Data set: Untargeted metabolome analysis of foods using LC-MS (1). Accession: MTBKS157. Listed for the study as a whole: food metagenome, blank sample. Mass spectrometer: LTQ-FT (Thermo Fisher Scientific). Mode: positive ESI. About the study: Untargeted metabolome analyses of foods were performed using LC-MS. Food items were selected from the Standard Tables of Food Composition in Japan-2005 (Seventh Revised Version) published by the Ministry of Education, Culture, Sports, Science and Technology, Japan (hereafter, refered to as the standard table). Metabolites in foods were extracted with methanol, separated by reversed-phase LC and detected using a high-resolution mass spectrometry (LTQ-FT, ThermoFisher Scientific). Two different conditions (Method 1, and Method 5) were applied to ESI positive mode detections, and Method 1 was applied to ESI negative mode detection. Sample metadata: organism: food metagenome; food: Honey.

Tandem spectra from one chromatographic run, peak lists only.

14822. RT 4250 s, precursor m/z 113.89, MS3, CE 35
95.9374(100%)

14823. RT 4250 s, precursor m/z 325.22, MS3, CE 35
76.1950(31%)
122.8559(49%)
144.9787(45%)
151.3142(29%)
157.2573(20%)
164.9589(57%)
169.0025(33%)
173.1054(20%)
215.1074(27%)
219.1139(38%)
243.1506(33%)
247.5184(100%)
257.2068(43%)
263.4592(34%)
269.1686(34%)
278.9253(29%)
289.3554(31%)
307.0854(96%)

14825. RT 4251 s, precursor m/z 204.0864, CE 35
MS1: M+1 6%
95.9177(15%)
110.0147(2%)
113.9570(78%)
126.0418(24%)
127.0307(4%)
137.9444(40%)
144.0298(23%)
144.9365(3%)
150.0206(12%)
156.0098(17%)
168.0033(100%)
186.0284(41%)

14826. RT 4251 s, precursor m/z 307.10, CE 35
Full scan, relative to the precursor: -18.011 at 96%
116.9971(5%)
126.9327(9%)
144.9470(45%)
163.1087(3%)
180.9594(6%)
213.0750(4%)
217.1617(9%)
229.1304(5%)
232.9835(6%)
235.0503(4%)
241.2478(3%)
242.9570(9%)
260.9457(18%)
265.1466(11%)
271.1509(34%)
289.0456(100%)
290.3304(4%)
297.9560(12%)

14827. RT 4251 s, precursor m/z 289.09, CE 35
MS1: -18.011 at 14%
126.9556(59%)
156.9922(4%)
162.8884(7%)
171.0572(5%)
178.9331(10%)
181.0553(17%)
190.8008(4%)
195.0487(8%)
201.0915(8%)
211.1592(12%)
223.1700(16%)
225.0363(4%)
229.1740(15%)
230.2514(9%)
235.2167(10%)
252.7850(37%)
270.9993(100%)
280.0402(69%)

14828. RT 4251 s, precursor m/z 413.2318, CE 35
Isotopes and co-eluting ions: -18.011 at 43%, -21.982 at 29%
209.0923(7%)
211.0004(14%)
255.2022(12%)
268.1173(7%)
269.3011(19%)
271.0770(11%)
279.3489(8%)
283.1512(9%)
285.0641(11%)
291.1669(6%)
299.2278(16%)
301.1207(9%)
311.1938(7%)
313.1689(7%)
325.2964(9%)
353.2966(14%)
367.2744(6%)
395.3284(100%)

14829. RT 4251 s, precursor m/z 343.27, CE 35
150.9157(2%)
259.3238(2%)
280.1215(2%)
289.1418(3%)
307.3210(3%)
311.3691(5%)
325.2691(100%)

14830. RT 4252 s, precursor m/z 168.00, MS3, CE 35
92.8233(2%)
96.1065(7%)
97.8373(3%)
108.1908(11%)
109.9199(64%)
122.0192(11%)
124.1034(4%)
124.8783(2%)
126.0659(61%)
127.0495(21%)
137.9577(27%)
140.1986(3%)
150.0011(100%)

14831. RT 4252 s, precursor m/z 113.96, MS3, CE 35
95.8953(100%)

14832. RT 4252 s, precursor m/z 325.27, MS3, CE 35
136.9075(7%)
144.9914(4%)
155.0733(4%)
156.9623(13%)
169.0247(11%)
177.1145(6%)
183.1378(6%)
184.9621(13%)
206.9860(6%)
211.3518(8%)
219.3073(5%)
225.1195(5%)
229.1675(6%)
243.1546(5%)
247.1517(67%)
289.1848(13%)
297.4019(5%)
307.2801(100%)

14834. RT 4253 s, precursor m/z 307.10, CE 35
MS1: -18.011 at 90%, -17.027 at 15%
126.8681(23%)
145.0331(86%)
150.9514(9%)
193.1788(13%)
206.9498(17%)
211.2459(12%)
214.9717(6%)
237.1581(14%)
242.9903(7%)
249.0722(7%)
253.0186(7%)
261.0728(33%)
276.9995(9%)
279.0107(17%)
289.0651(100%)
290.0200(22%)
295.3086(10%)
298.2546(29%)

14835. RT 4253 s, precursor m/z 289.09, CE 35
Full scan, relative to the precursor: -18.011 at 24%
127.0224(65%)
130.9563(7%)
144.9622(9%)
169.0583(5%)
170.9794(5%)
184.8929(8%)
193.1991(9%)
199.0649(20%)
200.0887(19%)
210.9293(9%)
223.0913(21%)
243.1101(21%)
251.8907(7%)
253.0340(41%)
262.0472(7%)
271.0096(100%)
280.1177(50%)
280.8854(8%)

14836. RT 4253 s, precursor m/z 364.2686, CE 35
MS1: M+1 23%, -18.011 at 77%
106.9405(14%)
111.0775(27%)
113.0259(16%)
152.9431(11%)
202.1867(9%)
202.9864(22%)
207.0600(60%)
210.2098(14%)
238.1537(13%)
264.1592(19%)
274.2359(15%)
277.1891(9%)
283.9642(14%)
295.0405(33%)
310.0867(16%)
320.9932(8%)
329.2739(9%)
346.2338(100%)

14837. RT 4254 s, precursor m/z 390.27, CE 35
226.9590(5%)
227.8573(10%)
254.9552(12%)
291.7351(7%)
299.7379(48%)
305.2977(5%)
308.1837(4%)
341.0880(100%)
341.7671(8%)
344.1978(15%)
353.9803(11%)
355.2471(66%)
359.2154(31%)
373.1832(43%)
375.2946(12%)

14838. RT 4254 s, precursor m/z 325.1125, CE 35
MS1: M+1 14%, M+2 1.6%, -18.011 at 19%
109.0355(14%)
163.2080(19%)
213.0109(12%)
214.8725(11%)
215.7923(6%)
233.1461(4%)
236.1388(12%)
250.1659(13%)
259.0574(29%)
263.1521(17%)
269.1058(70%)
270.1507(46%)
272.0685(29%)
289.9663(100%)
300.0103(3%)
303.7286(6%)
308.2004(41%)
309.2597(5%)

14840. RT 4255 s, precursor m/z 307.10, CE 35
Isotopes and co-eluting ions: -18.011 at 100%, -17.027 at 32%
126.9868(5%)
144.9202(32%)
175.1995(5%)
203.0982(3%)
211.2471(10%)
220.8848(6%)
240.1638(7%)
240.9602(4%)
243.1930(4%)
259.1764(6%)
261.0123(10%)
263.0779(3%)
265.0225(4%)
271.1200(32%)
277.2816(5%)
278.8861(3%)
289.0616(100%)
298.0496(6%)

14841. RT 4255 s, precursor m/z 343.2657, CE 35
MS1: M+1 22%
199.0439(3%)
269.2589(3%)
307.2484(6%)
325.2701(100%)
326.0692(4%)

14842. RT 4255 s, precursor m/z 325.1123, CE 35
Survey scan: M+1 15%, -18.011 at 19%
176.9980(9%)
194.2308(18%)
215.1935(4%)
228.1390(23%)
247.1880(13%)
260.1694(13%)
268.2042(18%)
270.2721(52%)
272.3284(47%)
285.2812(9%)
289.1316(32%)
289.8209(100%)
295.0937(9%)
308.2289(30%)

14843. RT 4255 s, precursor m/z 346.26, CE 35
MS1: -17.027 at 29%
151.1174(18%)
167.0997(15%)
170.9315(14%)
175.1116(19%)
189.1956(11%)
201.9453(16%)
211.2413(23%)
223.2448(22%)
229.1418(15%)
246.8944(17%)
257.0175(25%)
275.1401(53%)
284.3305(51%)
287.0016(14%)
293.2816(45%)
306.2094(12%)
328.1429(100%)
329.3107(24%)

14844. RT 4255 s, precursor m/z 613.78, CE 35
330.3057(33%)
340.1385(11%)
369.4573(17%)
391.0450(18%)
397.3586(6%)
406.2775(11%)
453.0950(31%)
461.3339(15%)
525.5276(8%)
535.9743(9%)
565.6165(8%)
574.1130(17%)
577.2649(100%)
595.9870(75%)

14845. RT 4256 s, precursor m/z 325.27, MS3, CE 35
94.9048(4%)
97.2566(3%)
121.0559(10%)
151.1696(9%)
152.9909(5%)
156.9351(10%)
165.0464(9%)
185.1486(5%)
193.1625(7%)
196.9551(4%)
209.2216(5%)
210.9477(5%)
225.0124(8%)
227.4001(4%)
237.1676(4%)
247.1911(43%)
249.4133(7%)
307.1964(100%)

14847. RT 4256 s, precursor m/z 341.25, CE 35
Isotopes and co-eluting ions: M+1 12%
169.0691(2%)
209.1881(3%)
247.2771(6%)
251.0817(2%)
253.3168(3%)
305.1809(2%)
313.3307(2%)
323.2510(100%)

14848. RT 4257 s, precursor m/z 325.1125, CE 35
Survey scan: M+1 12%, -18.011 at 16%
131.1431(5%)
163.0443(5%)
171.1617(8%)
212.0796(5%)
213.2229(8%)
215.0538(13%)
228.8692(4%)
251.1204(4%)
260.1589(15%)
262.9536(4%)
268.1454(33%)
269.2514(79%)
270.2045(30%)
271.9023(14%)
280.1883(4%)
289.7826(100%)
307.3402(4%)
308.1776(30%)

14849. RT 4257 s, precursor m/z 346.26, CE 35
137.0396(24%)
184.1949(21%)
223.2446(23%)
233.0737(40%)
239.0219(33%)
257.2899(43%)
275.2076(100%)
276.8783(26%)
279.3088(64%)
280.1649(18%)
283.0562(31%)
293.2276(87%)
296.7247(23%)
310.3758(37%)
315.0419(29%)
326.0988(18%)
328.2015(96%)
329.1769(29%)

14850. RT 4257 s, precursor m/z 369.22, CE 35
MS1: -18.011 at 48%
137.1069(12%)
178.9164(10%)
193.1732(18%)
221.2018(19%)
225.2093(29%)
266.0992(15%)
267.1304(40%)
277.1168(13%)
279.0385(10%)
281.1411(53%)
283.2699(31%)
309.1880(10%)
323.2976(46%)
324.2212(14%)
328.1636(11%)
333.2668(13%)
345.1031(20%)
351.2224(100%)

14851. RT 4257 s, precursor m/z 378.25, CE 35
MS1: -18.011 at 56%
126.8696(10%)
197.1200(17%)
210.8352(10%)
213.1765(9%)
229.1047(8%)
269.0966(11%)
281.2797(9%)
288.1375(64%)
293.9207(13%)
306.7400(18%)
341.9205(20%)
343.3835(8%)
346.7959(17%)
348.1991(10%)
350.1583(17%)
360.2973(100%)
361.0893(74%)
363.3302(15%)

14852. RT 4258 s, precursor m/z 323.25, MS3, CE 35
147.1530(6%)
149.2813(13%)
169.1358(22%)
171.3225(6%)
183.3099(6%)
185.1966(16%)
195.1521(8%)
197.1664(7%)
205.1666(29%)
211.1375(10%)
213.1601(10%)
225.1662(9%)
245.1782(21%)
247.1900(20%)
287.1527(10%)
295.4406(20%)
305.1949(100%)
312.8940(7%)

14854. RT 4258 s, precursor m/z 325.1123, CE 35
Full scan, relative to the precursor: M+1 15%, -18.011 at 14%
144.9243(2%)
162.8002(7%)
212.0842(3%)
253.0823(4%)
258.7073(13%)
268.1767(100%)
269.2676(43%)
271.0582(16%)
279.1394(3%)
288.3547(17%)
288.9669(68%)
307.1875(21%)

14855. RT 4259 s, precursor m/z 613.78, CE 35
271.1367(31%)
411.1920(17%)
413.2221(24%)
421.9061(24%)
432.9725(32%)
452.1863(24%)
455.1530(9%)
481.3669(19%)
494.3701(17%)
552.2769(14%)
553.3467(17%)
568.3431(24%)
569.2360(58%)
583.7452(41%)
595.2724(64%)
596.3799(100%)
598.4595(11%)

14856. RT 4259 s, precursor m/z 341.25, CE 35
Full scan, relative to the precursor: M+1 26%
153.0123(2%)
173.1055(3%)
189.1361(3%)
199.1514(6%)
253.1129(5%)
281.1663(5%)
294.0082(2%)
299.3360(6%)
305.2480(3%)
323.2635(100%)

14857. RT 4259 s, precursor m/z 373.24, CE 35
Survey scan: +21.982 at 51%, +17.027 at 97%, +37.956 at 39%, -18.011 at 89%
179.1413(9%)
211.1669(22%)
215.0469(5%)
241.9524(7%)
251.1407(5%)
260.3045(10%)
269.2180(6%)
271.2314(5%)
274.3196(7%)
279.0891(33%)
283.1729(57%)
290.9274(5%)
309.1651(4%)
312.8285(7%)
328.2605(7%)
337.2951(24%)
352.3684(5%)
355.2514(100%)

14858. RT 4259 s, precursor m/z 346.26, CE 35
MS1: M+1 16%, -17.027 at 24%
108.9388(15%)
148.8884(14%)
184.9308(26%)
217.1164(14%)
227.2262(21%)
235.1786(26%)
241.0747(17%)
251.3126(22%)
253.0951(12%)
275.3050(58%)
279.2982(13%)
280.0924(12%)
293.2021(22%)
301.3644(14%)
310.3243(20%)
315.0115(15%)
328.1275(100%)
329.0701(18%)

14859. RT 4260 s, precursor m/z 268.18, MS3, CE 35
184.0217(2%)
212.1376(100%)
252.1299(4%)

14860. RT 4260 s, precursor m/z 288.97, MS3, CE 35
99.0324(17%)
108.9257(9%)
144.6030(10%)
157.0600(4%)
194.8830(4%)
199.1601(3%)
211.2245(6%)
217.1039(5%)
253.0928(24%)
271.0889(100%)

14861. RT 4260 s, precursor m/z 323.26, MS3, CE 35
134.8943(18%)
149.1496(17%)
156.9970(14%)
160.9942(14%)
168.8455(24%)
174.9258(12%)
183.1962(17%)
197.0975(16%)
202.9272(18%)
209.2012(13%)
247.0600(24%)
255.3366(14%)
265.1653(11%)
291.2561(18%)
295.3524(16%)
303.2129(15%)
305.2084(100%)
307.1824(19%)

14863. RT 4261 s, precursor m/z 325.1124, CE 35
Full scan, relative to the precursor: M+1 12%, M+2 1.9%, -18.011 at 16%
144.8466(8%)
212.1173(8%)
225.0573(5%)
229.1458(2%)
243.1421(3%)
247.0985(6%)
252.7575(5%)
258.7403(9%)
260.8837(3%)
268.1286(62%)
269.2000(59%)
270.9782(27%)
288.9340(100%)
307.2678(26%)

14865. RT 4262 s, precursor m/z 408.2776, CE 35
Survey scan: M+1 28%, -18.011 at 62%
119.0166(10%)
212.2528(12%)
229.0203(8%)
240.0764(6%)
255.7332(21%)
298.1921(9%)
306.1463(5%)
315.1738(7%)
320.1761(16%)
323.3032(16%)
334.2590(8%)
337.3185(6%)
358.7036(6%)
372.9768(14%)
377.9475(10%)
379.4525(20%)
390.3187(100%)
391.2390(21%)

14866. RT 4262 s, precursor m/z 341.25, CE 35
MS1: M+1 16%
107.0541(3%)
134.8325(2%)
141.1352(2%)
147.0030(7%)
147.8820(3%)
173.1216(3%)
195.1095(5%)
239.1439(5%)
253.3000(6%)
281.1898(3%)
286.3208(3%)
305.0868(6%)
323.3538(100%)
324.2020(3%)

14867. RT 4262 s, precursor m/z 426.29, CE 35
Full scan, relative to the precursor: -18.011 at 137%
145.0854(8%)
178.8837(5%)
191.8743(6%)
214.9866(19%)
228.1266(25%)
295.2658(10%)
301.0383(7%)
320.1463(8%)
349.2538(9%)
352.3484(12%)
366.6731(14%)
382.2112(11%)
383.1697(11%)
399.2196(15%)
408.2578(100%)
409.0826(24%)
410.8842(7%)
416.2090(15%)

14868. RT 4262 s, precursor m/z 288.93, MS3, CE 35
110.8897(16%)
141.0981(15%)
143.0831(10%)
145.0112(17%)
171.1687(31%)
213.0975(61%)
252.9205(100%)
271.1813(99%)

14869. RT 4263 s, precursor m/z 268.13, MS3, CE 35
120.9834(10%)
184.1655(4%)
212.1602(100%)
252.1096(5%)

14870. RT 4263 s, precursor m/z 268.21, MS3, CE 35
212.1180(100%)
252.2643(7%)

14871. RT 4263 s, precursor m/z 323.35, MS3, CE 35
139.2010(7%)
147.0219(8%)
149.0294(7%)
161.2378(9%)
169.0726(13%)
175.0260(10%)
183.1249(15%)
185.1977(7%)
195.0963(9%)
197.3793(10%)
245.3980(10%)
247.2015(35%)
263.1675(11%)
277.3218(8%)
287.3298(18%)
291.3155(10%)
295.4273(12%)
305.3627(100%)

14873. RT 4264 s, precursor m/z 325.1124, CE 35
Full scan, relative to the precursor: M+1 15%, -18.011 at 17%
126.9826(2%)
144.9290(4%)
162.9352(13%)
247.0186(7%)
251.0387(2%)
252.8518(8%)
258.1475(2%)
258.8834(12%)
260.8931(5%)
268.1599(100%)
269.1498(47%)
271.0438(19%)
278.6946(4%)
287.9330(4%)
288.9701(91%)
307.1911(23%)

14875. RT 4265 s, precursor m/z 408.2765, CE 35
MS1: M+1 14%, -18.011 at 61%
183.1073(24%)
321.3107(19%)
355.1144(28%)
361.9013(29%)
363.8733(81%)
373.1244(64%)
377.3643(53%)
390.4018(27%)
391.0607(35%)
398.6560(100%)

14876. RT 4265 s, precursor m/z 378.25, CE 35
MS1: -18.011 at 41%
137.0416(22%)
159.1508(22%)
179.0992(14%)
209.0922(18%)
212.2275(16%)
219.2422(14%)
254.8772(29%)
288.1933(32%)
289.0721(18%)
296.9782(37%)
335.1445(24%)
336.9038(17%)
342.8218(63%)
347.1982(14%)
354.6619(14%)
360.1388(70%)
361.0857(100%)
368.8767(19%)

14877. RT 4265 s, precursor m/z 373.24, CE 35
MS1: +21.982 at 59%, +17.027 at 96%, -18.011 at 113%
182.9797(4%)
193.8862(4%)
211.0814(19%)
214.9878(5%)
217.2472(4%)
228.9394(4%)
279.2513(8%)
281.3258(11%)
283.1455(17%)
292.3465(5%)
297.8069(6%)
324.1465(4%)
326.9292(9%)
337.3065(16%)
345.1310(6%)
355.1324(100%)
356.1534(12%)
364.7204(4%)

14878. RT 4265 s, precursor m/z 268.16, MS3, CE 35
166.2362(2%)
212.1188(100%)
252.0884(7%)

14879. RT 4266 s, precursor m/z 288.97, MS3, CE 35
84.8786(19%)
151.0575(52%)
153.1222(39%)
187.2088(12%)
194.5638(61%)
199.1295(14%)
205.1324(28%)
210.8496(47%)
243.2729(24%)
247.6027(41%)
253.1724(100%)
258.9385(36%)
261.3330(78%)
271.2520(51%)

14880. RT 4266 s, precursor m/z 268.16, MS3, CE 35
212.1472(100%)
252.1691(7%)

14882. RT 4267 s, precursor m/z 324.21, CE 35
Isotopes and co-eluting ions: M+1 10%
212.1182(3%)
268.2238(100%)

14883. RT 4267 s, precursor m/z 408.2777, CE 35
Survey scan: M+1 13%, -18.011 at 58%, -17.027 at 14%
161.0994(11%)
168.9576(19%)
215.1451(4%)
228.2032(16%)
245.9269(7%)
256.2090(3%)
261.2027(8%)
278.3372(5%)
279.3314(8%)
288.2160(15%)
302.3122(19%)
308.2893(8%)
323.2185(30%)
327.2238(31%)
373.1502(15%)
380.1114(13%)
390.2497(100%)
391.0140(27%)

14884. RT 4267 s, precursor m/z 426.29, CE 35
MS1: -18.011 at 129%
170.9567(35%)
247.0590(14%)
283.3370(24%)
300.2313(99%)
312.3452(24%)
317.0785(28%)
333.2409(9%)
365.2338(16%)
368.3330(30%)
380.2570(90%)
408.4718(39%)
409.3125(100%)

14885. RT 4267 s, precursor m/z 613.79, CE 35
311.2548(22%)
366.2098(23%)
381.7082(46%)
394.1729(52%)
421.2727(83%)
432.9618(16%)
443.0335(59%)
445.4158(13%)
455.3620(13%)
462.9476(53%)
520.1486(29%)
537.0483(30%)
542.8049(55%)
552.4974(36%)
577.2122(23%)
592.1099(75%)
595.3779(90%)
596.4422(100%)

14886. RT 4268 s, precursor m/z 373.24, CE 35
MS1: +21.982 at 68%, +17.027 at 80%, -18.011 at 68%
210.9542(10%)
238.8272(15%)
247.0407(5%)
256.1409(14%)
266.1974(9%)
274.1100(5%)
279.2870(19%)
281.2288(12%)
283.0779(37%)
283.8288(5%)
309.3102(8%)
316.3473(5%)
319.0436(6%)
327.0502(5%)
328.3294(10%)
329.3505(13%)
337.2281(8%)
355.2794(100%)

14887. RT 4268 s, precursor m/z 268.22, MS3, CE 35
184.2122(3%)
212.0710(100%)
252.1994(6%)

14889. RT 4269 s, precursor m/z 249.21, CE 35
114.8714(32%)
116.8441(14%)
165.1686(5%)
172.9259(100%)
175.0213(13%)
188.9715(5%)
190.9303(3%)
193.2144(3%)
203.1457(3%)
207.2522(4%)
231.0274(34%)
231.9116(2%)

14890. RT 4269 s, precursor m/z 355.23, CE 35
108.9006(8%)
185.0630(5%)
193.2031(5%)
202.8220(5%)
222.9893(8%)
238.9205(3%)
253.1579(5%)
259.2244(8%)
267.1152(6%)
314.1898(4%)
319.3920(27%)
337.1604(100%)
337.9693(15%)

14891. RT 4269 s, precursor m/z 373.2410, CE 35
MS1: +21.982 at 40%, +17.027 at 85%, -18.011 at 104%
152.9572(6%)
163.0646(5%)
171.1385(7%)
210.0165(4%)
211.0439(15%)
225.2628(3%)
232.0928(3%)
281.2015(6%)
282.8807(33%)
284.9487(4%)
290.7746(4%)
309.1488(6%)
313.3846(6%)
318.9176(6%)
324.1553(3%)
329.2304(3%)
355.2496(100%)
363.9457(4%)

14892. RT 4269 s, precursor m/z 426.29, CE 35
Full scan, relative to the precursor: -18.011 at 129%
173.0710(6%)
253.1800(5%)
256.0670(8%)
265.2324(5%)
281.0802(14%)
293.3132(12%)
304.3197(7%)
334.9685(7%)
385.0667(9%)
388.4566(7%)
390.0946(10%)
391.1377(14%)
395.0661(12%)
395.8012(11%)
408.2055(100%)
409.4378(23%)
410.8644(5%)
418.9085(19%)
